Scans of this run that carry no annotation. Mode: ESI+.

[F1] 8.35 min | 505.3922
|Peak m/z|Abund|
|-----|-----|
|115.1127|229|
|133.0847|238|
|173.1520|424|
|174.1575|121|
|175.1339|260|
|233.1721|254|
|290.2254|136|
|291.2129|275|
|341.3388|121|
|349.2599|136|
|355.7881|164|
|496.8745|999|
|497.3778|742|
|497.8739|241|
|499.3523|309|
|499.8538|451|
|500.3606|250|
|505.3875|912|

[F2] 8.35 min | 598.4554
|Peak m/z|Abund|
|-----|-----|
|117.0883|102|
|145.1189|165|
|157.1202|121|
|175.1355|172|
|290.7189|118|
|293.1921|121|
|319.7362|106|
|377.7893|98|
|411.2757|121|
|443.8769|102|
|455.2288|118|
|589.9426|208|
|590.4373|306|
|592.4043|118|
|592.9166|161|
|596.5102|118|
|596.9351|133|
|598.4514|999|

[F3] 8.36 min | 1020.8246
|Peak m/z|Abund|
|-----|-----|
|101.0935|213|
|107.9666|205|
|115.1102|409|
|117.0896|557|
|127.1105|188|
|173.1528|999|
|174.1544|213|
|175.1338|213|
|231.1941|704|
|232.2033|172|
|234.1735|344|
|234.9256|205|
|249.2108|172|
|289.2345|303|
|291.2147|172|
|307.2508|180|
|1003.7556|344|
|1018.7550|753|

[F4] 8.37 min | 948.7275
|Peak m/z|Abund|
|-----|-----|
|133.0833|42|
|173.1306|40|
|175.0929|38|
|191.0684|49|
|249.1493|37|
|269.7104|42|
|343.2544|37|
|356.7782|42|
|380.9999|38|
|467.7772|38|
|476.7944|37|
|477.2417|38|
|483.3504|38|
|541.2145|38|
|931.6860|80|
|932.6826|42|
|946.6761|44|
|948.7195|999|

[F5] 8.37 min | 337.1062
|Peak m/z|Abund|
|-----|-----|
|184.8864|57|
|188.1065|71|
|267.1208|65|
|305.1913|54|
|335.1786|54|
|337.1032|999|

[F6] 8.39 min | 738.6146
|Peak m/z|Abund|
|-----|-----|
|145.1216|999|
|146.1247|115|
|147.1289|80|
|175.1297|45|
|217.1792|178|
|218.1838|50|
|231.1948|47|
|233.1698|48|
|289.2368|389|
|290.2422|91|
|291.2143|48|
|361.2919|127|
|433.3519|98|
|679.4640|42|
|721.5832|111|
|722.5765|77|
|734.2100|60|
|738.6106|135|

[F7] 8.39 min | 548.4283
|Peak m/z|Abund|
|-----|-----|
|115.1115|216|
|117.0910|433|
|151.1073|86|
|173.1520|278|
|214.1524|151|
|232.1871|137|
|269.7188|161|
|270.2234|137|
|298.7397|144|
|511.3978|100|
|539.4952|110|
|539.9136|618|
|540.4127|549|
|540.9112|120|
|542.3961|347|
|542.8945|185|
|546.4069|100|
|548.4287|999|

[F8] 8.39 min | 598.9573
|Peak m/z|Abund|
|-----|-----|
|115.0749|233|
|117.0904|164|
|129.0886|164|
|265.8812|178|
|270.7008|171|
|329.7538|178|
|337.0980|308|
|348.7724|178|
|415.8226|192|
|472.8697|164|
|572.9285|164|
|589.9390|424|
|590.4425|342|
|590.9420|281|
|591.4395|185|
|592.4026|239|
|596.5063|239|
|598.9523|999|

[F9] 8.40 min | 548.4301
|Peak m/z|Abund|
|-----|-----|
|115.1106|65|
|117.0897|71|
|173.1510|144|
|214.1499|87|
|231.1953|143|
|233.1747|68|
|251.1827|64|
|269.7169|149|
|270.2187|80|
|298.7397|83|
|301.2179|57|
|327.7591|59|
|539.9127|547|
|540.4142|368|
|540.9156|117|
|542.3920|128|
|542.8924|103|
|548.4258|999|

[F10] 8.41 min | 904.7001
|Peak m/z|Abund|
|-----|-----|
|89.0586|54|
|117.0927|43|
|133.0846|47|
|173.1513|49|
|177.1059|83|
|195.0547|47|
|233.1751|45|
|383.7292|47|
|446.9530|52|
|450.2502|45|
|878.5688|45|
|887.6725|130|
|890.6780|45|
|898.9021|45|
|901.1648|47|
|901.6165|110|
|902.1021|52|
|904.6915|999|

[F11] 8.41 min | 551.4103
|Peak m/z|Abund|
|-----|-----|
|115.1122|160|
|117.0888|224|
|173.1517|303|
|214.1530|142|
|231.1931|257|
|233.1741|109|
|243.1787|111|
|272.1985|115|
|298.7406|117|
|539.9119|463|
|540.4125|505|
|540.9136|184|
|542.3897|246|
|542.8910|237|
|548.4234|809|
|548.9253|844|
|549.4319|288|
|551.4032|999|

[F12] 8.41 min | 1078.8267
|Peak m/z|Abund|
|-----|-----|
|95.0803|26|
|115.1098|28|
|117.0927|29|
|143.1070|23|
|173.0444|26|
|201.1662|23|
|231.1995|49|
|281.2495|24|
|291.2360|26|
|330.7871|23|
|351.3055|23|
|357.1315|27|
|429.1484|24|
|448.9181|23|
|471.3102|23|
|596.4452|26|
|754.5726|26|
|1078.8170|999|

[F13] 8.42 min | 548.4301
|Peak m/z|Abund|
|-----|-----|
|115.1104|116|
|117.0909|80|
|173.1521|335|
|175.1317|49|
|231.1954|98|
|233.1723|71|
|243.1763|49|
|269.7164|111|
|272.1917|54|
|298.7394|98|
|299.2423|53|
|327.7598|57|
|539.9121|702|
|540.4130|399|
|540.9150|107|
|542.3896|145|
|542.8909|74|
|548.4245|999|

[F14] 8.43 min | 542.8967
|Peak m/z|Abund|
|-----|-----|
|115.1103|320|
|117.0884|400|
|173.1521|999|
|175.1363|185|
|214.1528|161|
|231.1931|320|
|233.1733|532|
|243.1750|286|
|269.7172|232|
|272.1951|229|
|289.2339|222|
|298.7323|246|
|330.2366|158|
|347.2786|192|
|405.3175|182|
|539.9128|481|
|540.4108|959|
|540.9183|430|

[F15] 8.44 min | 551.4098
|Peak m/z|Abund|
|-----|-----|
|115.1107|141|
|117.0903|136|
|173.1521|257|
|231.1936|145|
|233.1740|118|
|243.1757|97|
|269.7180|134|
|298.7382|102|
|539.9112|574|
|540.4154|554|
|540.9137|228|
|542.3889|309|
|542.8901|291|
|543.3903|103|
|548.4256|594|
|548.9272|706|
|549.4294|288|
|551.4045|999|

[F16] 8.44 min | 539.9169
|Peak m/z|Abund|
|-----|-----|
|115.1111|450|
|117.0917|170|
|173.1528|681|
|174.1544|162|
|175.1319|135|
|214.1547|198|
|231.1955|379|
|233.1736|258|
|243.1750|215|
|269.7188|332|
|289.2360|190|
|291.2147|138|
|298.7392|368|
|299.2434|172|
|301.2164|136|
|327.7588|168|
|347.2784|131|
|539.9125|999|

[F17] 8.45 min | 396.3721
|Peak m/z|Abund|
|-----|-----|
|105.0683|390|
|106.0766|247|
|109.1010|380|
|117.0724|247|
|123.1190|361|
|131.0833|361|
|133.0967|504|
|145.0981|780|
|150.0280|266|
|159.1151|352|
|171.1249|276|
|213.1637|295|
|241.1910|285|
|255.2134|409|
|313.2859|228|
|393.2831|295|
|394.2931|342|
|396.3687|999|

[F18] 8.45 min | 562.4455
|Peak m/z|Abund|
|-----|-----|
|115.1121|108|
|117.0927|74|
|173.1533|157|
|233.1697|102|
|259.1585|71|
|261.7060|80|
|350.2853|77|
|357.2857|71|
|357.7970|71|
|550.3686|71|
|550.8746|148|
|553.9283|100|
|554.4299|142|
|558.8911|114|
|559.3931|159|
|559.8580|211|
|559.8917|142|
|562.4407|999|

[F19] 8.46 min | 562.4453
|Peak m/z|Abund|
|-----|-----|
|101.0951|65|
|115.1086|60|
|173.1537|83|
|231.1918|86|
|247.0466|49|
|550.3716|49|
|550.8731|106|
|551.3834|65|
|551.8965|52|
|553.9271|107|
|554.4351|97|
|554.9355|119|
|555.4338|50|
|558.8891|206|
|559.3898|263|
|559.8928|158|
|560.8203|57|
|562.4420|999|

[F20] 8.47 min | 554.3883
|Peak m/z|Abund|
|-----|-----|
|115.1110|87|
|173.1526|208|
|214.1531|101|
|231.1967|58|
|243.1766|147|
|272.1953|79|
|272.6973|58|
|301.2191|78|
|301.7179|91|
|542.3895|185|
|542.8931|307|
|543.3914|145|
|543.8940|89|
|550.9026|836|
|551.4056|999|
|551.9073|718|
|552.4080|225|
|554.3851|498|

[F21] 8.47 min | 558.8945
|Peak m/z|Abund|
|-----|-----|
|115.1101|154|
|173.1527|118|
|231.2004|114|
|233.1795|88|
|291.2213|114|
|305.0945|99|
|309.1994|92|
|337.1078|88|
|338.2257|92|
|367.2454|92|
|423.3160|95|
|550.3755|602|
|550.8800|349|
|551.3684|132|
|553.9273|257|
|554.4304|118|
|555.3910|169|
|558.8901|999|

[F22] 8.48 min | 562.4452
|Peak m/z|Abund|
|-----|-----|
|115.1110|45|
|173.1515|119|
|250.2082|37|
|338.2195|37|
|539.9112|93|
|540.4097|43|
|550.8824|54|
|551.3783|66|
|551.8765|40|
|553.9250|314|
|554.4253|80|
|554.9296|37|
|558.8906|89|
|559.3799|43|
|559.8576|135|
|559.8862|158|
|560.3864|78|
|562.4412|999|

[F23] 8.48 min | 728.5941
|Peak m/z|Abund|
|-----|-----|
|133.0819|54|
|139.9872|26|
|177.1131|58|
|291.2157|25|
|311.2930|27|
|314.1937|25|
|337.1002|56|
|347.1629|25|
|397.2390|29|
|400.1854|25|
|416.2931|26|
|459.2825|30|
|707.6481|27|
|711.5633|262|
|712.5676|86|
|713.5559|30|
|726.0249|27|
|728.5867|999|

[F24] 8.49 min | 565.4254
|Peak m/z|Abund|
|-----|-----|
|117.0905|128|
|137.1088|82|
|173.1522|173|
|296.2313|115|
|298.7345|73|
|299.2399|79|
|336.7695|76|
|539.9088|203|
|542.3950|106|
|553.9297|264|
|554.4286|368|
|554.9233|179|
|562.3737|146|
|562.4377|595|
|562.8715|270|
|562.9428|759|
|563.4426|638|
|565.4197|999|

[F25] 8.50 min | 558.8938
|Peak m/z|Abund|
|-----|-----|
|173.1531|175|
|183.1739|58|
|231.1943|75|
|233.1771|71|
|251.1572|107|
|309.2072|102|
|309.7113|55|
|539.9208|78|
|540.4057|89|
|550.3736|346|
|550.8781|135|
|551.3807|109|
|551.8792|91|
|553.9278|109|
|554.4266|120|
|555.3882|186|
|555.8793|60|
|558.8873|999|

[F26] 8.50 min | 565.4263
|Peak m/z|Abund|
|-----|-----|
|115.1116|177|
|173.1546|182|
|231.1913|161|
|235.0447|65|
|255.1191|60|
|337.0979|78|
|347.2777|117|
|439.8612|68|
|539.9097|109|
|553.9259|182|
|554.4260|180|
|562.3676|239|
|562.4424|952|
|562.8732|172|
|562.9425|999|
|563.3649|91|
|563.4409|369|
|565.4195|572|

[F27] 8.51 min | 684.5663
|Peak m/z|Abund|
|-----|-----|
|133.0873|46|
|177.1218|32|
|222.1385|31|
|233.1693|35|
|253.2838|32|
|263.2198|36|
|309.1883|35|
|339.8889|31|
|359.7023|31|
|415.2523|62|
|581.4846|32|
|641.3281|31|
|667.5333|323|
|668.5347|113|
|669.5346|42|
|681.9439|34|
|682.7541|36|
|684.5605|999|

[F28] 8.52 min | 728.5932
|Peak m/z|Abund|
|-----|-----|
|103.0374|51|
|145.0448|53|
|177.1113|165|
|239.1407|51|
|250.9698|53|
|341.1215|53|
|385.3670|109|
|405.2884|58|
|459.2864|70|
|473.8602|51|
|535.4486|74|
|664.3082|56|
|711.4132|56|
|711.5596|329|
|712.5687|151|
|725.3640|53|
|725.4603|53|
|728.5880|999|

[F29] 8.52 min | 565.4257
|Peak m/z|Abund|
|-----|-----|
|115.1141|107|
|130.1593|98|
|173.1514|137|
|231.1962|166|
|298.2089|115|
|320.2380|102|
|330.7401|128|
|553.9294|205|
|554.9366|231|
|561.8685|222|
|562.3663|260|
|562.4384|849|
|562.5209|102|
|562.8644|252|
|562.9418|516|
|563.3839|137|
|563.4407|679|
|565.4209|999|

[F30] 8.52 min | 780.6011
|Peak m/z|Abund|
|-----|-----|
|97.0974|353|
|115.1135|602|
|117.0885|367|
|173.1522|999|
|198.0987|397|
|231.1986|544|
|247.1544|323|
|255.2355|367|
|267.2344|353|
|291.2156|514|
|298.7619|367|
|424.3246|353|
|772.0684|485|
|772.5757|470|
|775.2250|397|
|777.5129|397|
|777.5605|456|
|778.6508|793|

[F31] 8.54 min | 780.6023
|Peak m/z|Abund|
|-----|-----|
|108.0865|52|
|115.1108|64|
|117.0893|142|
|135.0839|56|
|173.1529|164|
|174.1548|142|
|175.1333|52|
|231.1948|71|
|233.1726|62|
|250.9036|58|
|256.2381|54|
|297.6838|54|
|307.8612|52|
|705.8243|54|
|772.5775|79|
|778.1245|67|
|778.6533|62|
|780.5959|999|

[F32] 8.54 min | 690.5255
|Peak m/z|Abund|
|-----|-----|
|107.9625|207|
|117.0948|207|
|147.0992|198|
|168.1393|189|
|173.1516|306|
|173.7958|189|
|231.1472|207|
|253.2110|279|
|269.7202|225|
|289.2387|243|
|358.2821|324|
|385.7961|234|
|548.4542|315|
|553.3726|207|
|686.5596|207|
|687.5666|342|
|688.5221|198|
|690.5195|999|

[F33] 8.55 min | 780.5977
|Peak m/z|Abund|
|-----|-----|
|108.0824|36|
|115.1103|145|
|117.0905|99|
|173.1520|104|
|174.1540|74|
|175.1324|81|
|231.1935|85|
|233.1712|87|
|289.2330|48|
|366.1295|35|
|371.2355|52|
|429.2843|49|
|455.7850|36|
|585.1660|35|
|770.6204|36|
|772.0703|39|
|773.0784|52|
|780.5933|999|

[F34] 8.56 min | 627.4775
|Peak m/z|Abund|
|-----|-----|
|117.0898|205|
|157.1203|136|
|173.1540|160|
|214.1530|150|
|234.1828|150|
|618.1382|225|
|618.9548|191|
|619.1261|338|
|619.4567|297|
|619.7856|184|
|620.4606|143|
|621.4089|160|
|624.7930|600|
|624.9293|140|
|625.1251|999|
|625.4600|778|
|625.7974|467|
|627.4723|985|

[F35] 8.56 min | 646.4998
|Peak m/z|Abund|
|-----|-----|
|116.0773|89|
|156.1241|93|
|175.1300|120|
|192.1220|93|
|264.2012|93|
|269.2404|85|
|302.2220|97|
|307.8437|105|
|308.2430|136|
|331.2247|97|
|337.1033|194|
|366.1561|89|
|370.3453|81|
|417.2872|89|
|627.5316|93|
|642.8039|97|
|644.4583|97|
|646.4958|999|

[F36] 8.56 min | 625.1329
|Peak m/z|Abund|
|-----|-----|
|115.1087|119|
|117.0897|227|
|173.1515|410|
|231.1943|113|
|233.1718|169|
|269.7183|145|
|617.4645|369|
|617.7939|302|
|618.1315|621|
|618.9522|177|
|619.1249|224|
|619.4559|311|
|619.7776|250|
|620.1162|134|
|622.4440|116|
|623.1458|543|
|623.4748|546|
|625.1288|999|

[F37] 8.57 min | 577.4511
|Peak m/z|Abund|
|-----|-----|
|115.1089|182|
|173.1530|236|
|174.1656|199|
|231.1946|195|
|233.1748|290|
|299.2383|137|
|301.2137|178|
|321.9195|108|
|327.7610|178|
|339.2110|112|
|347.2709|133|
|568.9346|568|
|569.4316|618|
|569.9348|361|
|571.3968|153|
|571.9266|141|
|572.4121|158|
|577.4492|999|

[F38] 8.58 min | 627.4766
|Peak m/z|Abund|
|-----|-----|
|115.1117|141|
|157.1201|182|
|214.1496|133|
|243.1718|119|
|298.7447|119|
|330.2407|117|
|618.8084|182|
|619.1164|293|
|619.4528|589|
|621.1068|201|
|621.4300|138|
|623.8179|166|
|624.5323|168|
|624.7951|999|
|625.1273|841|
|625.4623|502|
|625.7957|315|
|627.4689|784|

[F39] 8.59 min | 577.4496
|Peak m/z|Abund|
|-----|-----|
|115.1093|68|
|173.1548|234|
|232.1937|51|
|233.1752|51|
|269.7168|89|
|289.2382|52|
|298.7333|75|
|301.2199|70|
|328.2572|56|
|359.2500|53|
|539.9081|72|
|568.9339|497|
|569.4298|388|
|569.9347|136|
|570.4368|109|
|571.4130|114|
|571.9155|74|
|577.4471|999|

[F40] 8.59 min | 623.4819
|Peak m/z|Abund|
|-----|-----|
|115.1102|136|
|117.0895|156|
|145.1214|114|
|173.1539|168|
|175.1306|121|
|233.1726|273|
|241.1974|141|
|298.7408|105|
|327.7614|101|
|617.4685|290|
|617.8041|358|
|618.1341|358|
|618.4659|208|
|619.1199|257|
|619.4605|215|
|620.1196|141|
|621.1022|101|
|623.4742|999|

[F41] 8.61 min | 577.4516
|Peak m/z|Abund|
|-----|-----|
|115.1118|64|
|117.0900|62|
|173.1519|88|
|175.1308|56|
|231.1938|83|
|233.1725|68|
|234.1790|26|
|243.1760|37|
|269.7186|66|
|270.2187|29|
|289.2381|26|
|298.7409|40|
|568.9313|364|
|569.4337|235|
|569.9352|111|
|571.4078|122|
|571.9111|74|
|577.4459|999|

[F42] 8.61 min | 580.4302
|Peak m/z|Abund|
|-----|-----|
|115.1114|119|
|173.1535|243|
|214.1528|80|
|231.1932|125|
|233.1742|89|
|243.1756|102|
|269.7177|117|
|272.1966|89|
|568.9321|506|
|569.4328|448|
|569.9391|163|
|571.4121|295|
|571.9105|170|
|572.4091|104|
|577.4453|743|
|577.9474|999|
|578.4503|523|
|580.4266|983|

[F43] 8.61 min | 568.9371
|Peak m/z|Abund|
|-----|-----|
|115.1096|382|
|173.1509|717|
|174.1558|255|
|175.1323|203|
|214.1574|165|
|231.1949|334|
|233.1706|403|
|241.2000|169|
|243.1776|303|
|261.2012|196|
|269.7194|403|
|270.2198|200|
|298.7357|510|
|299.2406|145|
|301.2179|227|
|330.2345|169|
|356.7797|179|
|568.9338|999|

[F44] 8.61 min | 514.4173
|Peak m/z|Abund|
|-----|-----|
|105.0307|105|
|115.1090|51|
|117.0905|49|
|117.9591|54|
|144.1172|51|
|157.9603|47|
|173.1519|49|
|175.1351|65|
|177.0895|166|
|218.1914|54|
|251.0516|51|
|297.9857|58|
|311.9316|47|
|359.8795|56|
|437.7370|51|
|449.1666|61|
|484.3783|54|
|514.4144|999|

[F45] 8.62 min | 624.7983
|Peak m/z|Abund|
|-----|-----|
|115.1105|163|
|117.0902|141|
|173.1510|241|
|175.1291|119|
|231.1917|117|
|233.1738|109|
|371.2351|158|
|617.4685|235|
|617.8001|221|
|618.1355|180|
|618.4722|91|
|618.7952|93|
|619.1199|154|
|619.4492|224|
|619.7876|219|
|622.9678|91|
|623.1422|458|
|624.7939|999|

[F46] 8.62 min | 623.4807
|Peak m/z|Abund|
|-----|-----|
|115.1103|431|
|117.0899|249|
|173.1515|223|
|231.1935|176|
|233.1730|208|
|234.1763|161|
|269.7163|152|
|272.6965|158|
|289.2421|158|
|582.4053|231|
|617.4636|627|
|617.7976|404|
|618.1369|472|
|619.1177|363|
|619.4559|337|
|620.1144|152|
|621.1028|223|
|623.4753|999|

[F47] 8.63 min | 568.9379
|Peak m/z|Abund|
|-----|-----|
|115.1107|256|
|117.0899|159|
|173.1526|621|
|174.1571|119|
|175.1311|152|
|214.1552|179|
|231.1933|352|
|233.1717|227|
|243.1754|137|
|269.7173|286|
|270.2180|146|
|272.1955|172|
|289.2371|159|
|291.2129|132|
|298.7384|160|
|327.7620|131|
|347.2726|106|
|568.9326|999|

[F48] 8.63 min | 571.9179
|Peak m/z|Abund|
|-----|-----|
|115.1105|738|
|117.0881|357|
|173.1518|815|
|174.1564|223|
|175.1311|305|
|214.1536|536|
|231.1954|559|
|233.1742|714|
|243.1739|368|
|269.7169|406|
|270.2206|295|
|270.7220|184|
|272.1961|264|
|298.7397|246|
|568.9309|823|
|569.4343|999|
|569.9319|598|
|571.9121|437|

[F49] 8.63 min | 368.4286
|Peak m/z|Abund|
|-----|-----|
|120.9753|127|
|184.8946|147|
|227.1386|134|
|313.1795|147|
|323.2694|127|
|328.8771|141|
|366.1384|999|

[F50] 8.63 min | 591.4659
|Peak m/z|Abund|
|-----|-----|
|173.1523|71|
|174.1584|34|
|175.1308|60|
|341.7865|36|
|495.8752|34|
|579.9004|48|
|580.3524|34|
|582.9394|72|
|583.4481|136|
|583.9532|55|
|586.4270|40|
|587.9042|45|
|588.4130|75|
|588.9099|74|
|589.3866|41|
|589.4182|75|
|589.9156|53|
|591.4608|999|

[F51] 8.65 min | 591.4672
|Peak m/z|Abund|
|-----|-----|
|115.0735|39|
|115.1120|76|
|117.0885|39|
|118.1008|31|
|173.1519|67|
|231.1956|39|
|568.9363|74|
|569.4344|31|
|580.3940|40|
|582.9474|127|
|583.4528|128|
|584.4511|47|
|587.9088|50|
|588.4109|94|
|588.9133|92|
|589.4105|36|
|589.8852|52|
|591.4609|999|

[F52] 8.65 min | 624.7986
|Peak m/z|Abund|
|-----|-----|
|115.1098|186|
|117.0904|183|
|173.1529|382|
|214.1535|116|
|233.1733|219|
|269.7181|141|
|270.2104|123|
|298.7400|277|
|582.3949|118|
|617.4672|396|
|617.8018|454|
|618.1347|139|
|618.4667|150|
|619.1245|208|
|619.4492|340|
|620.1176|179|
|623.1404|939|
|624.7930|999|

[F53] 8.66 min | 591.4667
|Peak m/z|Abund|
|-----|-----|
|115.1113|62|
|173.1513|61|
|231.1941|40|
|233.1737|34|
|249.0545|31|
|291.2129|30|
|568.9313|55|
|579.8987|52|
|580.3992|33|
|582.9432|65|
|583.4476|82|
|583.9526|45|
|587.9052|60|
|588.4123|115|
|588.9136|132|
|589.4022|84|
|589.8859|33|
|591.4626|999|

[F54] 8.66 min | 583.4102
|Peak m/z|Abund|
|-----|-----|
|115.1105|59|
|173.1522|129|
|185.1332|46|
|214.1544|91|
|231.1935|66|
|243.1752|84|
|272.1965|91|
|272.6993|34|
|301.2158|74|
|301.7178|47|
|571.4119|129|
|571.9130|231|
|572.4143|134|
|579.9251|798|
|580.4260|999|
|580.9276|820|
|581.4274|314|
|583.4045|496|

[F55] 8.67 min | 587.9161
|Peak m/z|Abund|
|-----|-----|
|115.1129|80|
|173.1518|255|
|231.1938|83|
|251.1613|83|
|568.9276|90|
|579.3997|201|
|579.9023|109|
|580.4200|179|
|580.7621|82|
|581.4221|82|
|582.4127|125|
|582.9484|295|
|583.0765|104|
|583.4468|144|
|584.4136|113|
|584.9015|94|
|586.0955|118|
|587.9108|999|

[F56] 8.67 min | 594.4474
|Peak m/z|Abund|
|-----|-----|
|115.1109|72|
|117.0901|59|
|173.1503|101|
|231.1933|79|
|289.2352|109|
|328.2608|74|
|568.9304|77|
|569.4396|66|
|582.9470|138|
|583.4490|241|
|583.9534|92|
|590.8852|136|
|591.3896|107|
|591.4622|999|
|591.8910|65|
|591.9634|797|
|592.4653|580|
|594.4408|652|

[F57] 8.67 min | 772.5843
|Peak m/z|Abund|
|-----|-----|
|115.1115|216|
|117.0917|172|
|159.1369|105|
|173.1520|383|
|174.1505|111|
|231.1962|207|
|232.1940|102|
|233.1730|166|
|269.7137|117|
|289.2350|169|
|299.2450|123|
|328.2659|184|
|347.2770|166|
|427.2863|102|
|543.3723|93|
|582.4036|96|
|770.6000|108|
|772.5776|999|

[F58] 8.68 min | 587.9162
|Peak m/z|Abund|
|-----|-----|
|115.1103|67|
|117.0910|56|
|173.1521|148|
|231.1906|69|
|233.1718|47|
|261.2076|51|
|280.1856|46|
|289.2367|68|
|291.2189|60|
|330.7400|51|
|579.3911|162|
|579.8962|176|
|580.4172|78|
|582.9474|163|
|583.4385|101|
|584.4104|91|
|586.1027|67|
|587.9113|999|

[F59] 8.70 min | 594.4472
|Peak m/z|Abund|
|-----|-----|
|115.1108|95|
|117.0907|80|
|173.1530|129|
|227.1963|78|
|231.1936|125|
|568.9307|56|
|582.9432|169|
|583.4510|104|
|583.9554|145|
|590.8881|122|
|591.3892|95|
|591.4619|999|
|591.8926|91|
|591.9608|948|
|592.2264|53|
|592.3921|77|
|592.4630|763|
|594.4401|811|

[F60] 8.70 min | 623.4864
|Peak m/z|Abund|
|-----|-----|
|115.1107|860|
|117.0887|754|
|173.1511|509|
|175.1318|595|
|233.1755|509|
|243.1744|410|
|272.1940|390|
|289.2353|357|
|327.7609|364|
|359.2612|371|
|582.4019|767|
|617.4673|741|
|617.8014|873|
|618.1343|999|
|619.1207|840|
|619.4524|847|
|619.7866|490|
|620.1163|476|

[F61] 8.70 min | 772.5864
|Peak m/z|Abund|
|-----|-----|
|115.1121|216|
|173.1512|800|
|174.1537|248|
|175.1327|232|
|231.1951|251|
|233.1692|277|
|269.7161|193|
|289.2341|132|
|291.2149|116|
|298.7391|187|
|327.7578|226|
|330.2362|113|
|336.7664|119|
|357.2914|139|
|405.3098|171|
|414.8170|171|
|583.3975|132|
|772.5778|999|

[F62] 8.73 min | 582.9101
|Peak m/z|Abund|
|-----|-----|
|115.1106|93|
|173.1523|126|
|185.1330|33|
|214.1531|75|
|231.1945|51|
|233.1730|28|
|243.1743|85|
|272.1960|65|
|301.2152|44|
|330.7403|31|
|429.2819|27|
|571.4108|144|
|571.9135|112|
|572.4128|68|
|579.9243|945|
|580.4261|999|
|580.9282|551|
|582.9031|735|

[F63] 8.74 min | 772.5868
|Peak m/z|Abund|
|-----|-----|
|115.1114|240|
|117.0908|127|
|173.1526|541|
|174.1546|120|
|175.1312|145|
|231.1949|256|
|233.1750|380|
|269.7177|176|
|270.2153|100|
|289.2389|136|
|290.2348|131|
|291.2198|76|
|298.7416|194|
|327.7623|178|
|356.7798|122|
|385.7881|80|
|405.3191|76|
|772.5840|999|

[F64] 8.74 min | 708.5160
|Peak m/z|Abund|
|-----|-----|
|115.1089|92|
|186.1266|61|
|307.1102|81|
|327.0787|267|
|328.0822|119|
|365.1311|142|
|383.1398|371|
|384.1412|254|
|439.1989|397|
|440.2072|224|
|441.2123|92|
|495.2652|277|
|496.2699|173|
|607.3920|71|
|663.4515|999|
|664.4515|361|
|665.4567|160|
|708.5087|445|

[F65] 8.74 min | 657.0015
|Peak m/z|Abund|
|-----|-----|
|157.1216|163|
|173.1504|106|
|213.0329|123|
|261.2043|114|
|262.2625|114|
|264.1914|101|
|327.7601|114|
|473.8556|101|
|573.4564|154|
|582.9189|150|
|636.4731|110|
|647.9792|158|
|648.4795|207|
|650.4479|110|
|653.9638|123|
|654.4191|180|
|654.8735|106|
|656.9940|999|

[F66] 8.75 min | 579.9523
|Peak m/z|Abund|
|-----|-----|
|115.1099|139|
|117.0903|97|
|173.1523|283|
|175.1319|58|
|214.1548|63|
|231.1935|95|
|269.7179|104|
|272.1952|61|
|289.2353|67|
|298.7403|75|
|568.9323|447|
|569.4348|368|
|569.9360|149|
|571.4117|254|
|571.9122|96|
|577.4460|999|
|577.9471|915|
|578.4492|284|

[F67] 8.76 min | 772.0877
|Peak m/z|Abund|
|-----|-----|
|115.1094|318|
|117.0896|167|
|173.1523|578|
|175.1309|123|
|231.1954|284|
|233.1708|91|
|234.1774|87|
|269.7126|103|
|270.2187|91|
|272.1960|127|
|289.2375|137|
|291.2140|107|
|298.7339|125|
|365.7861|89|
|385.8051|111|
|407.3165|87|
|472.8625|85|
|772.0771|999|

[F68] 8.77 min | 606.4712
|Peak m/z|Abund|
|-----|-----|
|115.1106|60|
|117.0891|69|
|118.0909|46|
|173.1521|137|
|175.1334|127|
|203.1619|51|
|231.1944|47|
|233.1709|128|
|243.1725|54|
|291.2140|73|
|327.7592|65|
|356.7809|58|
|597.9551|268|
|598.4448|213|
|598.9591|76|
|599.4537|50|
|600.4299|60|
|606.4664|999|

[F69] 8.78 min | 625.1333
|Peak m/z|Abund|
|-----|-----|
|115.1113|169|
|117.0897|127|
|173.1530|216|
|175.1309|119|
|231.1957|93|
|233.1727|251|
|269.7187|105|
|327.7594|90|
|617.4666|337|
|617.8019|347|
|618.1353|311|
|619.1177|343|
|619.4525|294|
|619.7875|117|
|620.1188|99|
|623.1447|478|
|623.4775|757|
|625.1293|999|

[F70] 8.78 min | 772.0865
|Peak m/z|Abund|
|-----|-----|
|115.1114|150|
|117.0897|137|
|173.1524|573|
|185.1325|100|
|231.1922|276|
|233.1705|202|
|269.7181|135|
|289.2367|176|
|291.2140|148|
|298.7380|128|
|299.2399|124|
|327.7568|135|
|328.2629|109|
|330.2420|137|
|347.2731|132|
|407.2914|98|
|443.8390|98|
|772.0798|999|

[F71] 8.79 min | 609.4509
|Peak m/z|Abund|
|-----|-----|
|115.1107|145|
|117.0890|93|
|173.1522|242|
|175.1301|104|
|231.1944|121|
|233.1724|104|
|234.1772|59|
|269.7197|132|
|299.2449|59|
|597.9564|242|
|598.4540|255|
|598.9532|101|
|600.4268|80|
|600.9333|77|
|606.4664|811|
|606.9711|583|
|607.4726|417|
|609.4464|999|

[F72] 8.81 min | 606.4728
|Peak m/z|Abund|
|-----|-----|
|115.0745|28|
|115.1107|67|
|117.0900|41|
|173.1524|115|
|174.1588|21|
|231.1933|52|
|233.1738|41|
|243.1736|33|
|269.7182|42|
|298.7402|28|
|327.7581|21|
|597.9540|206|
|598.4541|175|
|598.9575|59|
|600.4315|42|
|600.9294|31|
|601.4322|23|
|606.4678|999|

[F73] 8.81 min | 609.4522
|Peak m/z|Abund|
|-----|-----|
|115.1111|81|
|117.0900|84|
|173.1524|154|
|175.1315|87|
|231.1960|92|
|233.1744|62|
|269.7184|59|
|272.1932|47|
|298.7399|84|
|597.9550|197|
|598.4565|242|
|598.9578|107|
|600.4340|159|
|600.9371|57|
|606.4685|747|
|606.9701|782|
|607.4714|546|
|609.4476|999|

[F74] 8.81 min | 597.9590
|Peak m/z|Abund|
|-----|-----|
|115.1116|311|
|117.0909|181|
|173.1534|433|
|175.1316|217|
|214.1526|144|
|231.1956|191|
|233.1735|181|
|243.1768|165|
|269.7181|337|
|270.2216|156|
|289.2384|104|
|298.7382|485|
|327.7560|144|
|356.7861|179|
|405.3217|130|
|414.8233|122|
|472.8585|110|
|597.9531|999|

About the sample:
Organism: Homo sapiens
Instrument: maXis
Preparation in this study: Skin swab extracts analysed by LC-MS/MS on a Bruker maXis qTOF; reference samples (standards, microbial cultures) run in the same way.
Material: skin swab
Data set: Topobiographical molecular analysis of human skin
